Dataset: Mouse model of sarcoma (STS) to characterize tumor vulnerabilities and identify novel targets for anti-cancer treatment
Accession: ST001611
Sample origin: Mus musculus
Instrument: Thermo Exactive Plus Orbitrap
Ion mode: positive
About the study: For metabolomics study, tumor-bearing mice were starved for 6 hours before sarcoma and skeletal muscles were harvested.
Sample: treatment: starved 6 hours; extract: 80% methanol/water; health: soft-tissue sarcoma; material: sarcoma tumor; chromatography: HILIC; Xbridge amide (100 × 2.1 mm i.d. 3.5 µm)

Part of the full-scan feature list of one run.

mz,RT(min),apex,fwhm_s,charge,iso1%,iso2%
301.076,3.85,2.3e4,22,-,-,-
157.134,3.85,2.1e4,61,-,-,-
366.976,3.85,1.8e4,4,-,-,-
138.043,3.90,2.1e5,10,-,-,-
719.570,3.90,9.0e4,23,1,53,13
87.063,3.90,4.1e4,10,-,-,-
78.286,3.90,3.0e4,10,-,-,-
405.775,3.90,2.0e4,31,-,-,-
84.061,3.92,3.8e5,29,-,-,-
84.172,3.92,1.3e5,30,-,-,-
772.528,3.92,7.4e4,30,1,65,-
756.482,3.92,3.5e4,16,1,47,-
430.244,3.92,3.1e4,46,-,-,-
273.084,3.92,3.1e4,12,-,-,-
794.511,3.92,3.0e4,18,-,-,-
240.065,3.92,2.0e4,12,-,-,-
112.059,3.94,2.5e4,73,-,-,-
182.104,3.94,2.4e4,14,-,-,-
111.092,3.96,2.3e5,30,-,-,-
159.028,3.96,1.0e5,17,-,-,-
288.290,3.96,7.7e4,9,-,-,-
198.043,3.96,4.3e4,20,-,-,-
540.698,3.96,2.4e4,31,-,-,-
714.509,3.96,2.3e4,30,-,-,-
110.035,3.96,2.1e4,17,-,-,-
117.066,3.96,2.1e4,30,-,-,-
335.126,3.96,2.0e4,33,-,-,-
818.569,3.99,2.1e5,31,1,55,-
78.286,3.99,4.2e4,12,-,-,-
89.728,3.99,3.6e4,9,-,-,-
119.035,3.99,3.3e4,17,-,-,-
138.043,4.01,2.2e5,12,1,6,-
114.061,4.01,5.8e4,17,-,-,-
274.274,4.01,5.5e4,26,-,-,-
137.053,4.01,3.3e4,8,-,-,-
235.175,4.01,3.1e4,13,-,-,-
137.052,4.03,8.9e4,9,-,-,-
89.841,4.03,3.9e4,11,-,-,-
419.775,4.03,3.3e4,7,-,-,-
391.304,4.03,2.5e4,7,-,-,-
469.343,4.03,2.3e4,8,-,-,-
260.928,4.03,2.2e4,7,-,-,-
111.092,4.05,2.5e5,5,-,-,-
251.126,4.05,5.4e4,36,-,-,-
404.306,4.05,4.9e4,8,-,-,-
218.943,4.05,3.7e4,5,-,-,-
300.947,4.05,3.5e4,43,-,-,-
725.559,4.05,3.3e4,22,-,-,-
274.202,4.05,3.0e4,17,-,-,-
363.273,4.05,2.9e4,43,-,-,-
317.115,4.05,2.6e4,40,-,-,-
194.135,4.05,2.6e4,31,-,-,-
893.609,4.05,2.5e4,17,-,-,-
398.242,4.05,2.4e4,9,-,-,-
290.075,4.05,2.1e4,14,-,-,-
250.214,4.05,2.1e4,48,-,-,-
815.578,4.05,1.9e4,25,-,-,-
843.597,4.05,1.8e4,8,-,-,-
123.055,4.07,2.8e5,13,-,-,-
250.105,4.07,1.2e5,12,1,10,-
184.065,4.09,3.3e4,26,-,-,-
882.603,4.09,2.0e4,17,-,-,-
814.575,4.09,2.0e4,25,-,-,-
300.290,4.12,4.6e5,10,1,22,-
139.050,4.12,4.5e5,20,1,6,-
86.951,4.12,4.1e5,30,-,-,-
111.092,4.12,2.7e5,7,-,-,-
113.035,4.12,2.6e5,16,-,-,-
768.554,4.12,2.4e5,25,1,43,-
89.616,4.12,2.2e5,14,-,-,-
87.063,4.12,1.6e5,35,-,-,-
78.174,4.12,1.4e5,21,-,-,-
869.614,4.12,1.2e5,20,1,48,15
718.537,4.12,9.1e4,28,-,-,-
896.629,4.12,5.7e4,16,1,27,-
741.525,4.12,4.3e4,24,-,-,-
820.575,4.12,3.7e4,25,-,-,-
87.174,4.12,3.3e4,12,-,-,-
78.173,4.12,2.7e4,21,-,-,-
138.055,4.12,2.7e4,22,-,-,-
84.284,4.12,2.5e4,26,-,-,-
189.137,4.12,1.9e4,29,-,-,-
115.063,4.14,2.7e5,10,1,6,-
282.279,4.14,1.8e5,10,1,25,-
226.082,4.14,4.0e4,21,-,-,-
298.274,4.14,3.3e4,10,-,-,-
152.022,4.14,2.9e4,20,-,-,-
163.133,4.16,3.7e4,78,-,-,-
213.054,4.16,3.1e4,29,-,-,-
245.077,4.16,3.0e4,17,-,-,-
191.085,4.16,2.8e4,18,-,-,-
823.606,4.16,1.8e4,24,-,-,-
88.076,4.18,4.6e5,9,-,-,-
729.590,4.18,2.8e5,26,1,52,13
114.070,4.18,1.8e5,22,-,-,-
895.629,4.18,1.0e5,17,-,-,-
740.524,4.18,8.2e4,22,-,-,-
764.558,4.18,4.3e4,29,1,49,-
840.550,4.18,4.3e4,28,1,62,-
719.540,4.18,3.7e4,21,-,-,-
